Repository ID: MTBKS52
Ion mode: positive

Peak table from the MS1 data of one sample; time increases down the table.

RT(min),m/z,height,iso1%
17.46,828.516,6.6e1,66
17.46,769.396,4.8e1,-
17.46,548.522,3.6e1,-
17.46,494.464,2.5e1,-
17.46,678.696,2.4e1,-
17.47,622.630,6.7e1,-
17.47,665.366,5.4e1,-
17.47,640.556,5.2e1,-
17.47,646.621,5.1e1,-
17.47,881.480,3.3e1,-
17.47,673.648,2.7e1,-
17.47,893.490,2.4e1,-
17.47,492.459,2.1e1,-
17.48,904.529,6.1e1,63
17.48,645.501,5.7e1,-
17.48,635.635,3.6e1,-
17.48,680.691,2.8e1,-
17.48,600.563,2.0e1,-
17.48,484.389,1.6e1,-
17.49,526.537,3.6e1,-
17.49,583.600,2.4e1,-
17.49,572.519,2.2e1,-
17.49,675.653,2.2e1,-
17.49,555.578,2.1e1,-
17.49,399.316,2.1e1,-
17.50,580.574,6.3e1,-
17.50,560.513,3.8e1,-
17.50,357.267,3.7e1,-
17.50,621.616,3.3e1,-
17.50,604.585,6.3e1,61
17.50,595.599,3.8e1,-
17.50,704.711,3.2e1,-
17.50,663.456,3.0e1,-
17.50,694.719,2.7e1,-
17.50,520.487,2.6e1,-
17.50,662.477,2.3e1,-
17.50,494.471,2.2e1,-
17.50,599.527,2.2e1,-
17.51,608.609,7.1e1,-
17.51,554.567,5.0e1,-
17.51,624.644,4.8e1,-
17.51,660.645,4.4e1,-
17.51,674.665,3.6e1,-
17.51,676.675,3.5e1,-
17.51,551.541,3.1e1,-
17.51,628.587,3.0e1,-
17.51,546.504,2.6e1,-
17.51,589.553,2.6e1,-
17.51,665.692,2.3e1,-
17.52,522.500,4.3e1,-
17.52,401.297,3.7e1,-
17.52,534.497,3.4e1,-
17.52,933.522,3.0e1,-
17.52,704.698,2.6e1,-
17.52,559.495,2.2e1,-
17.52,585.516,2.0e1,-
17.53,182.194,5.4e1,-
17.53,562.533,4.6e1,-
17.53,658.627,4.1e1,-
17.53,609.604,3.5e1,-
17.53,313.237,3.4e1,-
17.53,484.493,1.8e1,-
17.54,644.610,4.2e1,-
17.54,469.397,3.6e1,-
17.54,649.644,3.2e1,-
17.54,577.553,3.0e1,-
17.54,631.594,2.9e1,-
17.54,339.350,2.8e1,-
17.54,406.331,2.6e1,-
17.54,956.622,2.6e1,-
17.54,371.280,2.3e1,-
17.54,555.568,2.2e1,-
17.54,716.713,2.2e1,-
17.54,486.273,2.2e1,-
17.54,936.554,2.0e1,-
17.54,730.686,1.7e1,-
17.55,616.578,4.9e1,-
17.55,590.565,4.5e1,-
17.55,537.526,2.6e1,-
17.55,112.088,2.6e1,-
17.55,532.477,2.3e1,-
17.55,935.539,2.2e1,-
17.55,717.567,1.8e1,-
17.55,492.453,1.6e1,-
17.55,408.366,1.5e1,-
17.56,632.616,6.1e1,-
17.56,536.514,4.3e1,-
17.56,217.109,3.1e1,-
17.56,663.665,3.0e1,-
17.56,597.624,2.7e1,-
17.56,528.540,2.0e1,-
17.56,693.706,1.6e1,-
17.56,638.657,3.9e1,-
17.56,557.467,3.8e1,-
17.56,607.601,3.7e1,-
17.56,510.505,3.5e1,-
17.56,429.319,3.4e1,-
17.56,498.502,1.9e1,-
17.57,102.131,3.7e1,-
17.57,686.649,2.4e1,-
17.57,514.540,1.8e1,-
17.58,650.655,4.9e1,-
17.58,702.693,2.3e1,-
17.58,518.462,1.7e1,-
17.59,961.597,7.3e1,42
17.59,606.593,6.8e1,-
17.59,357.263,4.4e1,-
17.59,662.657,4.3e1,-
17.59,534.504,3.9e1,-
17.59,588.558,3.6e1,-
17.59,574.535,3.4e1,-
17.59,523.500,2.8e1,-
17.59,273.175,2.6e1,-
17.59,489.350,2.4e1,-
17.59,733.571,2.2e1,-
17.59,587.534,2.0e1,-
17.59,530.469,1.7e1,-
17.60,445.319,4.1e1,-
17.60,781.187,2.8e1,-
17.61,158.969,3.9e1,-
17.61,129.991,3.3e1,-
17.61,647.633,2.7e1,-
17.61,700.670,2.6e1,-
17.61,190.991,2.1e1,-
17.61,554.569,4.8e1,-
17.61,430.926,3.3e1,-
17.61,628.568,2.9e1,-
17.61,764.518,2.5e1,-
17.61,469.933,2.0e1,-
17.62,226.956,6.4e1,-
17.62,630.587,4.2e1,-
17.62,581.588,3.2e1,-
17.62,413.277,3.1e1,-
17.62,690.693,3.0e1,-
17.62,685.443,2.8e1,-
17.62,666.684,2.8e1,-
17.62,670.633,2.6e1,-
17.62,362.925,2.3e1,-
17.63,536.522,4.7e1,-
17.63,664.674,4.3e1,-
17.63,644.612,3.8e1,-
17.63,589.541,3.3e1,-
17.63,546.510,2.9e1,-
17.63,528.552,2.4e1,-
17.64,265.965,4.8e1,-
17.64,602.570,3.6e1,-
17.64,597.505,2.3e1,-
17.65,570.601,2.1e1,-
17.65,102.092,1.6e1,-
17.66,662.666,4.9e1,-
17.66,624.645,4.7e1,47
17.66,549.511,3.4e1,-
17.66,621.621,3.2e1,-
17.66,565.561,3.1e1,-
17.66,651.664,2.6e1,-
17.66,627.588,2.3e1,-
17.66,571.495,2.3e1,-
17.66,545.478,2.2e1,-
17.66,341.274,1.7e1,-
17.67,648.651,5.1e1,-
17.67,520.487,3.2e1,-
17.67,587.536,3.0e1,-
17.67,716.714,2.2e1,-
17.67,242.933,1.7e1,-
17.67,577.387,1.7e1,-
17.67,658.511,1.5e1,-
17.67,576.547,5.3e1,-
17.67,637.647,3.5e1,-
17.67,631.588,3.3e1,-
17.67,702.691,2.8e1,-
17.67,750.536,2.6e1,-
17.67,589.554,2.5e1,-
17.67,665.678,2.5e1,-
17.67,506.466,2.3e1,-
17.67,689.684,1.8e1,-
17.67,401.947,1.6e1,-
17.68,676.667,4.3e1,-
17.68,619.606,3.3e1,-
17.68,595.601,3.2e1,-
17.68,558.503,2.7e1,-
17.68,645.611,2.7e1,-
17.68,415.313,2.0e1,-
17.68,673.655,1.8e1,-
17.68,497.492,1.8e1,-
17.69,552.550,5.9e1,-
17.69,582.602,5.5e1,-
17.69,538.539,5.4e1,-
17.69,609.612,3.7e1,-
17.69,522.506,3.5e1,-
17.69,526.535,3.4e1,-
17.69,694.500,2.2e1,-
17.69,792.572,2.2e1,-
17.69,551.547,2.2e1,-
17.69,530.458,2.1e1,-
17.69,657.607,2.0e1,-
17.69,695.515,2.0e1,-
17.70,338.349,6.0e1,-
17.70,566.565,5.9e1,-
17.70,658.636,3.9e1,-
17.70,686.662,3.6e1,-
17.70,688.680,3.6e1,-
17.70,635.635,3.5e1,-
17.70,577.558,3.0e1,-
17.70,663.479,2.9e1,-
17.70,670.611,2.6e1,-
17.70,703.542,2.3e1,-
17.70,473.231,2.0e1,-
17.70,764.552,1.7e1,-
17.70,518.476,1.7e1,-
17.71,606.593,6.6e1,63
17.71,265.971,4.2e1,-
17.71,595.612,3.8e1,-
17.71,600.551,3.5e1,-
17.71,508.489,2.9e1,-
17.71,955.610,2.4e1,-
17.71,528.452,2.0e1,-
17.72,604.580,6.0e1,-
17.72,644.618,3.5e1,-
17.72,666.664,3.3e1,-
17.72,617.585,3.0e1,-
17.72,555.572,2.5e1,-
17.72,665.694,2.5e1,-
17.72,521.486,2.2e1,-
17.72,677.681,2.1e1,-
17.72,380.341,1.7e1,-
17.72,550.533,5.8e1,-
17.72,548.523,5.3e1,-
17.72,562.535,4.9e1,-
17.72,524.515,4.7e1,-
17.72,674.661,3.9e1,-
17.72,551.530,3.2e1,-
17.72,534.494,3.1e1,-
17.73,620.612,7.0e1,-
17.73,622.631,6.3e1,-
17.73,590.568,5.9e1,-
17.73,553.553,3.6e1,-
17.73,647.633,2.9e1,-
17.73,559.486,2.8e1,-
17.73,693.719,2.3e1,-
17.73,767.522,2.3e1,-
17.74,592.584,7.0e1,49
17.74,608.617,6.8e1,-
17.74,634.636,6.2e1,-
17.74,618.603,5.8e1,-
17.74,596.617,5.6e1,-
17.74,549.523,3.7e1,-
17.74,629.578,3.5e1,-
17.74,605.583,3.5e1,-
17.74,663.647,3.0e1,-
17.74,684.630,2.9e1,-
17.74,532.483,2.7e1,-
17.74,625.650,2.7e1,-
17.74,933.526,2.6e1,-
17.74,612.540,2.5e1,-
17.74,726.712,1.9e1,-
17.74,527.435,1.9e1,-
17.75,634.627,6.3e1,-
17.75,650.666,5.3e1,-
17.75,616.585,4.6e1,-
17.75,591.566,4.1e1,-
17.75,526.526,3.8e1,-
17.76,568.580,5.7e1,-
17.76,672.651,2.8e1,-
17.76,537.511,2.6e1,-
17.76,853.476,2.2e1,-
17.76,705.704,1.8e1,-
17.76,495.472,1.8e1,-
17.77,580.585,6.8e1,49
17.77,578.568,6.7e1,-
17.77,564.557,5.4e1,-
17.77,610.628,5.4e1,-
17.77,642.594,3.9e1,-
17.77,524.525,3.4e1,-
17.77,666.692,3.1e1,-
17.77,653.679,2.3e1,-
17.77,494.467,2.1e1,-
17.77,606.604,7.0e1,-
17.77,636.644,6.6e1,-
17.77,576.554,5.3e1,-
17.77,574.539,4.6e1,-
17.77,630.599,4.0e1,-
17.77,954.627,2.7e1,-
17.77,793.551,1.9e1,-
17.77,734.565,1.7e1,-
17.78,661.645,2.8e1,-
17.78,508.479,2.2e1,-
17.79,648.651,6.6e1,-
17.79,638.662,4.2e1,-
17.79,661.500,1.7e1,-
17.81,504.841,6.7e1,-
17.81,525.864,6.6e1,-
17.81,758.579,6.6e1,-
17.81,635.652,2.8e1,-
17.82,284.915,5.2e1,-
17.82,192.985,4.8e1,-
17.82,107.963,3.3e1,-
17.83,272.891,5.5e1,-
17.83,183.969,5.1e1,-
17.83,463.807,6.7e1,-
17.83,137.969,6.4e1,-
17.83,358.817,6.1e1,-
17.83,158.009,3.6e1,-
17.83,246.872,3.4e1,-
17.84,420.790,5.0e1,-
17.84,126.968,4.0e1,-
17.84,142.965,3.8e1,-
17.84,592.649,1.9e1,-
17.85,163.995,3.0e1,-
17.87,421.789,2.9e1,-
17.87,109.023,1.9e1,-
17.88,239.895,6.5e1,-
17.88,313.819,4.9e1,-
17.88,425.761,3.5e1,-
17.88,353.843,3.0e1,-
17.88,155.978,2.7e1,-
17.88,496.720,1.6e1,-
17.88,174.960,6.7e1,-
17.88,133.934,4.6e1,-
17.88,314.825,2.0e1,-
17.88,412.757,2.0e1,-
17.89,253.911,4.7e1,-
17.90,171.995,5.0e1,-
17.90,294.871,3.8e1,-
17.90,201.982,3.8e1,-
17.90,203.976,1.7e1,-
17.92,151.957,1.9e1,-
17.92,176.974,1.8e1,-
17.93,156.975,4.9e1,-
17.94,112.962,5.3e1,-
17.94,115.971,4.4e1,-
17.94,262.864,2.5e1,-
17.94,125.966,2.4e1,-
17.94,127.459,1.8e1,-
17.94,169.982,7.1e1,-
17.94,117.939,2.6e1,-
17.94,146.979,2.2e1,-
17.95,408.790,6.0e1,-
17.95,144.986,4.0e1,-
17.95,256.898,3.0e1,-
17.95,127.968,2.0e1,-
17.96,275.893,6.4e1,-
17.96,304.898,5.0e1,-
17.96,260.881,3.8e1,-
17.96,375.805,1.8e1,-
17.97,110.522,3.9e1,-
17.97,153.002,2.5e1,-
17.97,146.984,2.3e1,-
17.98,159.970,7.1e1,-
17.98,453.790,6.0e1,-
17.98,140.963,3.8e1,-
17.99,114.970,6.5e1,-
17.99,512.826,3.2e1,-
17.99,597.643,1.5e1,-
17.99,142.967,6.6e1,-
17.99,115.970,3.9e1,-
17.99,180.994,2.0e1,-
18.00,248.881,1.7e1,-
18.01,171.998,6.6e1,-
18.01,256.901,3.1e1,-
18.01,263.869,3.0e1,-
18.01,276.901,2.8e1,-
18.02,125.969,1.7e1,-
18.03,143.967,3.9e1,-
18.03,285.893,2.1e1,-
18.03,153.005,2.0e1,-
18.05,156.971,3.4e1,-
18.05,131.935,1.6e1,-
18.06,303.886,3.9e1,-
18.06,117.940,2.7e1,-
18.07,525.721,1.6e1,-
18.08,159.973,7.1e1,-
18.08,259.894,4.5e1,-
18.08,453.782,3.8e1,-
18.08,169.981,3.1e1,-
18.08,140.967,2.5e1,-
18.09,263.872,3.6e1,-
18.09,318.801,3.4e1,-
18.09,143.964,3.4e1,-
18.09,509.728,2.3e1,-
18.09,131.976,1.6e1,-
18.10,115.968,3.6e1,-
18.10,480.722,3.2e1,-
18.10,141.000,1.6e1,-
18.10,184.986,3.1e1,-
18.12,172.001,4.5e1,-
18.13,303.891,3.8e1,-
18.13,217.861,1.7e1,-
18.14,142.965,7.1e1,-
18.14,139.969,7.0e1,-
18.14,241.886,2.9e1,-
18.16,363.801,5.3e1,-
18.16,143.968,4.1e1,-
18.16,285.901,2.2e1,-
18.17,145.937,3.6e1,-
18.17,140.962,2.4e1,-
18.19,100.511,1.6e1,-
18.22,244.874,2.9e1,-
18.22,171.998,2.1e1,-
18.23,143.965,3.8e1,-
18.23,145.932,3.0e1,-
